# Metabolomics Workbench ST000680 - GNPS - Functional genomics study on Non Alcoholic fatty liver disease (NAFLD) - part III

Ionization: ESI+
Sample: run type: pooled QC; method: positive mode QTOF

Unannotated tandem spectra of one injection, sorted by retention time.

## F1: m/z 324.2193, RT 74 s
above 25% of base peak at m/z 149.023 324.220.
below 25% at m/z 88.109 181.061 205.084 266.145 271.205 279.084 279.159 279.174 282.170 289.202 289.215 307.242.

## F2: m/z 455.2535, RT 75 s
above 25% of base peak at m/z 59.062 455.254.
below 25% at m/z 88.113 89.062 119.087 133.064 178.114 274.243 283.175 284.174 419.342 436.956 438.330 438.355.

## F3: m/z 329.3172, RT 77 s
above 25% of base peak at m/z 268.264 329.316.
below 25% at m/z 98.986 174.996 176.996 230.174 251.004 253.002 256.163 269.212 311.189 312.224 312.270 313.153.

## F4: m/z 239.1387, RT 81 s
above 25% of base peak at m/z 105.038 155.058 163.075 170.081 223.126.
below 25% at m/z 84.049 84.079 110.020 127.052 156.111 175.145 197.084 197.098 197.149.

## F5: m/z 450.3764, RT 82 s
above 25% of base peak at m/z 145.121 397.317 433.362 450.381.
below 25% at m/z 73.064 88.110 217.180 289.235 299.104 433.151 433.176 433.205 433.277 433.343.

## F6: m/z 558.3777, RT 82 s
above 25% of base peak at m/z 558.380.
below 25% at m/z 88.112 134.091 177.114 279.116 283.255 415.209 475.023 523.277 523.479 541.272 541.381 541.411.

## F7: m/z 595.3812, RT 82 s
above 25% of base peak at m/z 317.114 595.377.
below 25% at m/z 317.063 352.313 454.317 457.345 535.143 535.177 535.294.

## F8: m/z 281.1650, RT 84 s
above 25% of base peak at m/z 149.024 150.027 151.027 281.168.
below 25% at m/z 93.036 122.028 123.033 205.085 206.087 207.093 239.150.

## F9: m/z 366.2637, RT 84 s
above 25% of base peak at m/z 88.113 348.290.
below 25% at m/z 195.122 274.225 279.093 313.253 331.260 349.297.

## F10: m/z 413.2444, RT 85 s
above 25% of base peak at m/z 413.245.
below 25% at m/z 59.065 119.084 133.066 135.080 279.125 279.170 301.145 355.334 396.277 396.314.

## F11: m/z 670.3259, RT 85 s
above 25% of base peak at m/z 653.294 670.326.
below 25% at m/z 392.315 523.164 525.177 579.226 581.234 581.262 597.238 635.289.

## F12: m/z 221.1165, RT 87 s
above 25% of base peak at m/z 133.065 221.113.
below 25% at m/z 71.051 77.040 83.001 91.053 100.969 105.068 107.090 143.017 151.074 161.090 203.079 203.112.

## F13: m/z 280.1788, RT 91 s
above 25% of base peak at m/z 149.023 150.026.
below 25% at m/z 121.029 122.032 205.085 206.088.

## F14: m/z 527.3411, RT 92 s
above 25% of base peak at m/z 406.282 527.343.
below 25% at m/z 81.052 122.071 126.033 219.167 219.177 302.150 425.173 426.151 464.375.

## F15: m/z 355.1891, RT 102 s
above 25% of base peak at m/z 59.063 133.063 149.020 159.120 205.083 254.167 279.157 295.183 355.190.
below 25% at m/z 119.080 119.093 229.043 295.219 338.272.

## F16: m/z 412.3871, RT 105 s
above 25% of base peak at m/z 59.062 293.180 352.216 395.276.
below 25% at m/z 88.112 100.116 127.073 147.071 234.223 293.193 395.215 395.294.

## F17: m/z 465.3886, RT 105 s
above 25% of base peak at m/z 59.062 235.149 465.387.
below 25% at m/z 187.000 197.071 197.098 220.123 237.170 301.139 325.291 331.146 405.064 405.200 430.244.

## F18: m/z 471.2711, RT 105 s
above 25% of base peak at m/z 119.084 471.271.
below 25% at m/z 89.058 133.088 135.077 284.181 285.182 286.182 295.142 351.227 362.710 415.214 454.363 454.384.

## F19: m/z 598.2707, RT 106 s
above 25% of base peak at m/z 525.184 581.251.
below 25% at m/z 149.019 220.182 457.355 469.242 581.216 581.464.

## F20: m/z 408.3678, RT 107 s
above 25% of base peak at m/z 149.022 195.123 391.284 391.305 408.370.
below 25% at m/z 88.110 130.159 150.024 167.033 240.146 279.155 363.306 391.212 391.266.

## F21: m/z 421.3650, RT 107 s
above 25% of base peak at m/z 421.363.
below 25% at m/z 59.063 143.116 143.152 201.164 231.011 255.060 300.997 314.009 361.059 361.140 361.160 403.335 404.296.

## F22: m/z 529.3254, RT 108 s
above 25% of base peak at m/z 529.324.
below 25% at m/z 59.061 122.067 300.284 469.290 473.119 488.207.

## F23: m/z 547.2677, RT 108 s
above 25% of base peak at m/z 119.086 133.064 279.121 413.203 450.389 467.407 487.201 547.274.
below 25% at m/z 184.072 185.084 219.052 413.176 530.367 530.394.

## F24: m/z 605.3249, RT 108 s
above 25% of base peak at m/z 605.326.
below 25% at m/z 59.062 88.110 219.165 306.255 442.333 545.373 587.344 588.302 588.333.

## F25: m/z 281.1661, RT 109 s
above 25% of base peak at m/z 149.022 150.026 151.028.
below 25% at m/z 121.030 122.030 123.035 205.083 206.090 207.091 263.238.

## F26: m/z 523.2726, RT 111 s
above 25% of base peak at m/z 523.270.
below 25% at m/z 59.063 86.100 104.104 104.111 125.000 184.072 185.076 340.288 443.323 505.345 521.706.

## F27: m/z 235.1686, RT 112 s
above 25% of base peak at m/z 205.098 220.125.
below 25% at m/z 57.074 176.144 179.105 189.069 190.076 203.090 204.088 219.123.

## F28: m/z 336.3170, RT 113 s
above 25% of base peak at m/z 151.096 319.288 336.322.
below 25% at m/z 89.060 95.085 109.100 133.085 235.243 301.288.

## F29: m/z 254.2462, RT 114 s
above 25% of base peak at m/z 254.247.
below 25% at m/z 85.035 100.073 105.030 127.084 153.095 163.070 237.173.

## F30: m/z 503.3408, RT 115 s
above 25% of base peak at m/z 503.337.
below 25% at m/z 59.065 122.070 133.097 313.119 382.277 415.203 443.201 447.178 447.195 460.234 460.263 486.303 501.725.

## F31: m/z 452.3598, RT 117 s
above 25% of base peak at m/z 89.061 133.082 239.147 435.373.
below 25% at m/z 149.025 267.136 267.153 374.270 374.289 403.251 407.325 417.214 417.331 417.355.

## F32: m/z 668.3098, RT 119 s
above 25% of base peak at m/z 651.292 668.315.
below 25% at m/z 521.154 577.204 577.226 595.231 595.272 608.324 633.277.

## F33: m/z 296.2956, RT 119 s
above 25% of base peak at m/z 149.023.
below 25% at m/z 121.027 205.085 279.157.

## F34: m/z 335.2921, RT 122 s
above 25% of base peak at m/z 335.288.
below 25% at m/z 81.070 95.087 97.063 109.104 137.124 149.022 214.948 251.162 256.953 256.974 274.963 317.244.

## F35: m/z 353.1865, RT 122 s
above 25% of base peak at m/z 336.311 353.186.
below 25% at m/z 81.070 83.051 95.087 109.102 123.118 147.119 159.021 301.292 308.318 318.280 319.299 335.290.

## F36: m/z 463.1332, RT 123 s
above 25% of base peak at m/z 223.066 281.054 297.081 320.294 343.197 371.102 429.096 445.108 446.411 463.138.
below 25% at m/z 355.067 371.123 427.190 446.313.

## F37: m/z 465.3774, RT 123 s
above 25% of base peak at m/z 59.062 133.085 283.051 283.181 301.133 448.238 465.372.
below 25% at m/z 207.028 237.162 303.234 304.242 373.113 405.219 448.353.

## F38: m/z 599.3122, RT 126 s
above 25% of base peak at m/z 470.230 531.279 599.313.
below 25% at m/z 69.046 111.092 119.087 163.111 219.174 235.150 263.128 397.212 526.294 531.252 581.506.

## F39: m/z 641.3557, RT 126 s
above 25% of base peak at m/z 111.092 641.355.
below 25% at m/z 59.065 219.170 301.152 565.485 581.225 583.513.

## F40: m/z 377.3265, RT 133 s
above 25% of base peak at m/z 195.123 295.195.
below 25% at m/z 89.059 133.086 160.990 217.051 256.961 261.048 313.202 313.218 317.185 321.024 335.177 336.223.

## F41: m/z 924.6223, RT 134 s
above 25% of base peak at m/z 195.123 377.330 394.354 924.630.
below 25% at m/z 863.690 864.526.

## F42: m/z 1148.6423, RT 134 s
above 25% of base peak at m/z 618.343 618.389 1088.623.

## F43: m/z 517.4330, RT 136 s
above 25% of base peak at m/z 517.438.
below 25% at m/z 59.062 122.072 295.204 396.283 396.304 397.198 397.269 437.212 457.156 457.185 457.254 461.183 500.373.

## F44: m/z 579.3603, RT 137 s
above 25% of base peak at m/z 301.141.
below 25% at m/z 301.212 579.362.

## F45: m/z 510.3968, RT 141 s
above 25% of base peak at m/z 510.403.
below 25% at m/z 119.092 133.086 184.073 235.148 237.165 283.175 311.163 330.130 331.152 465.216 475.354 493.374 493.397.

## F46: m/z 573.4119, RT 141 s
above 25% of base peak at m/z 453.184 573.414.
below 25% at m/z 217.050 295.157 295.204 295.283 301.138 469.141 513.115 513.241 513.345 515.339 529.272 555.361.

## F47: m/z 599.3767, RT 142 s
above 25% of base peak at m/z 470.231 599.381.
below 25% at m/z 107.049 163.110 217.159 219.174 308.125 364.187 526.290 539.195 581.512 581.541 582.237 582.491.

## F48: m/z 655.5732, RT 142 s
above 25% of base peak at m/z 655.575.
below 25% at m/z 59.063 125.106 301.140 301.205 319.305 370.179 376.310 377.266 526.258 579.510 597.520 638.307 653.484.

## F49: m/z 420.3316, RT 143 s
above 25% of base peak at m/z 171.137 385.348 420.328.
below 25% at m/z 88.112 215.177 313.005 325.040 360.189 367.337 385.384 403.300 403.317 403.359 403.378.

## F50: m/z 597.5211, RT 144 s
above 25% of base peak at m/z 579.510 597.523.
below 25% at m/z 208.170 226.178 228.194 317.111 319.114 336.331 352.314 354.339 537.192 537.293 541.172 579.561.

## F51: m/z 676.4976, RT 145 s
above 25% of base peak at m/z 184.072.
below 25% at m/z 674.284.

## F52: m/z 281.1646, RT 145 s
above 25% of base peak at m/z 149.023 150.026 151.029 281.164.
below 25% at m/z 121.029 122.032 123.031 205.085 206.088 207.093 239.149.

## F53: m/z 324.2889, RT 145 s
above 25% of base peak at m/z 149.021 205.088 223.108 279.158 307.264 324.284.
below 25% at m/z 101.059 159.112 161.133 181.058 195.128 282.993 289.164 307.178.

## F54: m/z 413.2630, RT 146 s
above 25% of base peak at m/z 413.266.
below 25% at m/z 59.063 133.071 173.130 189.131 293.183 301.141 324.320 327.219 337.309 353.195 377.325 395.289.

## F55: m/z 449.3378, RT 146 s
above 25% of base peak at m/z 59.063 449.344.
below 25% at m/z 88.116 389.240 431.232.

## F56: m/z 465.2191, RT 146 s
above 25% of base peak at m/z 220.126 235.148 331.145 465.220.
below 25% at m/z 131.086 223.145 237.163 281.110 299.117 313.148 345.206 347.312 405.225 430.246.

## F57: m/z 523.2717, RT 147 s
above 25% of base peak at m/z 523.277.
below 25% at m/z 59.063 88.114 89.058 235.145 331.130 403.217 434.317 463.150 463.216 463.233 463.272 463.290 463.332.

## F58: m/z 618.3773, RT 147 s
above 25% of base peak at m/z 88.113 577.466 618.386.
below 25% at m/z 321.221 336.177 379.209 400.198 425.236 471.255 492.293 569.349 569.368 569.394 601.389.

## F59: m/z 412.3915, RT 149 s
above 25% of base peak at m/z 376.320 412.390.
below 25% at m/z 59.062 132.103 161.133 311.156 327.220 356.225 371.251.

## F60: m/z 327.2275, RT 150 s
above 25% of base peak at m/z 327.226.
below 25% at m/z 62.062 98.985 152.063 168.060 174.991 175.000 215.019 233.041 250.993 251.011 251.045 309.295 310.283.

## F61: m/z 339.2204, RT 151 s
above 25% of base peak at m/z 321.210 339.222.
below 25% at m/z 59.064 60.081 156.977 158.995 181.062 197.087 219.008 219.024 256.090 319.196 322.253.

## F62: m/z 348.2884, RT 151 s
above 25% of base peak at m/z 313.269 348.287.
below 25% at m/z 67.058 98.984 109.099 113.059 136.059 220.117 235.145 239.232 288.172 331.000 331.153 331.284.

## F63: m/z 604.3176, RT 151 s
above 25% of base peak at m/z 604.314.
below 25% at m/z 74.097 250.177 321.209 322.214 441.322 531.256 569.346 587.360 587.441.

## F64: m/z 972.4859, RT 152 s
above 25% of base peak at m/z 637.305 654.332 972.481.
below 25% at m/z 525.179 581.243 638.311 655.335.

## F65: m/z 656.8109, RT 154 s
above 25% of base peak at m/z 583.249 637.306 639.313.
below 25% at m/z 337.022 525.181 526.181 527.186 581.242 582.242 584.254 638.311 640.313 654.332 656.809.

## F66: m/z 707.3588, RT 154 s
above 25% of base peak at m/z 707.362.
below 25% at m/z 71.062 184.075 184.087 185.071 637.290 637.321 654.328 656.762 656.795 659.272 659.315 677.260 686.730.

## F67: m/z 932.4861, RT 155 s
above 25% of base peak at m/z 637.306 654.334.
below 25% at m/z 581.240 932.494.

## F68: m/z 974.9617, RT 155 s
above 25% of base peak at m/z 637.306 659.289 974.960.
below 25% at m/z 525.181 581.244 582.248 638.310 639.312 640.314 654.332 655.337 656.338 660.291 966.447.

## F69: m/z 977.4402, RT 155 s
above 25% of base peak at m/z 659.287 977.438.
below 25% at m/z 660.291.

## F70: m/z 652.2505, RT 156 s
above 25% of base peak at m/z 635.294.
below 25% at m/z 184.073 579.225 579.254 581.243 635.378 637.311 644.316.

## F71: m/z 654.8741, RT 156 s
above 25% of base peak at m/z 581.243 637.306 638.311.
below 25% at m/z 337.025 393.087 469.119 525.181 526.185 582.248.

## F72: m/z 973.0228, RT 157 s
above 25% of base peak at m/z 637.305 638.311 654.332.
below 25% at m/z 525.181 581.244 582.248 639.315 655.337.

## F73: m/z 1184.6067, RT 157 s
above 25% of base peak at m/z 531.275 1184.603.
below 25% at m/z 119.085 397.201 411.182 548.299 637.307.

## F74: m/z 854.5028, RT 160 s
above 25% of base peak at m/z 637.306 654.333.
below 25% at m/z 581.243 638.310 735.274 854.513.

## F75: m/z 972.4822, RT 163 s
above 25% of base peak at m/z 637.306 654.333.
below 25% at m/z 525.181 581.243 638.310 655.335 972.483.

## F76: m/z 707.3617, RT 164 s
above 25% of base peak at m/z 707.360.
below 25% at m/z 71.062 184.073 317.108 377.121 553.262 637.301 647.143 647.184 647.275 654.318 654.362 656.786 705.073.

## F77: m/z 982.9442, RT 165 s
above 25% of base peak at m/z 637.304 654.318 675.265 982.943.
below 25% at m/z 531.279 581.246 637.343 638.313 654.354 659.272 675.231 676.268 923.206 974.170.

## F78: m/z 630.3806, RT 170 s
above 25% of base peak at m/z 531.274 630.377.
below 25% at m/z 100.112 119.084 133.062 177.083 263.131 397.205 411.185 538.411 568.226 569.121 570.201 628.361.

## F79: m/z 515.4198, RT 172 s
above 25% of base peak at m/z 321.210 395.241 455.272.
below 25% at m/z 59.064 237.117 246.102 385.766 395.266 453.188 453.206 455.197 455.216 456.263.

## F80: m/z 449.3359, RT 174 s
above 25% of base peak at m/z 59.063 449.339.
below 25% at m/z 88.115 191.176 386.345 414.335 414.361 431.267 432.352.

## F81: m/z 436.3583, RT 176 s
above 25% of base peak at m/z 195.120 223.113 377.132 383.339 391.285 401.299 401.356 419.251.
below 25% at m/z 117.065 149.023 261.042 335.224 365.335 419.319.

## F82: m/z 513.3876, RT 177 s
above 25% of base peak at m/z 504.857 513.394.
below 25% at m/z 59.057 89.064 133.084 177.113 309.194 327.205 379.168 453.188 453.206 455.270 477.251 496.393.

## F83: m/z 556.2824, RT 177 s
above 25% of base peak at m/z 539.254.
below 25% at m/z 159.080 175.014 223.063 225.060 231.078 283.049 355.071 357.067 371.100 372.097 373.101 483.188 556.279.

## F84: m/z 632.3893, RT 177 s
above 25% of base peak at m/z 632.386.
below 25% at m/z 60.083 88.110 101.106 102.128 119.090 219.169 491.375.

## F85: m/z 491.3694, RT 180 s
above 25% of base peak at m/z 482.855 491.372.
below 25% at m/z 59.057 89.061 409.284 409.304 418.243 474.304.

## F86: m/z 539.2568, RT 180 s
above 25% of base peak at m/z 159.083 373.096 539.259.
below 25% at m/z 59.061 107.043 253.119 261.110 357.071 373.120 479.273 483.187.

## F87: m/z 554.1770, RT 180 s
above 25% of base peak at m/z 355.070 371.102 554.178.
below 25% at m/z 73.048 207.032 223.064 266.999 281.051 297.082 420.192 519.143 537.154 537.432.

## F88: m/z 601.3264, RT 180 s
above 25% of base peak at m/z 71.062 601.330.
below 25% at m/z 59.060 133.088 416.278 583.280.

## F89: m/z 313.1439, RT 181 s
above 25% of base peak at m/z 91.055 149.023 205.087 313.147.
below 25% at m/z 59.061 65.040 237.164 239.069 295.192 296.235.

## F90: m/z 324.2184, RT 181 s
above 25% of base peak at m/z 149.024 324.214.
below 25% at m/z 123.073 139.011 145.097 205.089 223.115 261.267 279.151 279.169 289.190 289.253 307.189.

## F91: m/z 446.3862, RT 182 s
above 25% of base peak at m/z 446.384.
below 25% at m/z 59.063 60.057 60.069 60.084 87.041 88.113 191.146 386.046 386.315 405.314 405.336 411.341 429.314.
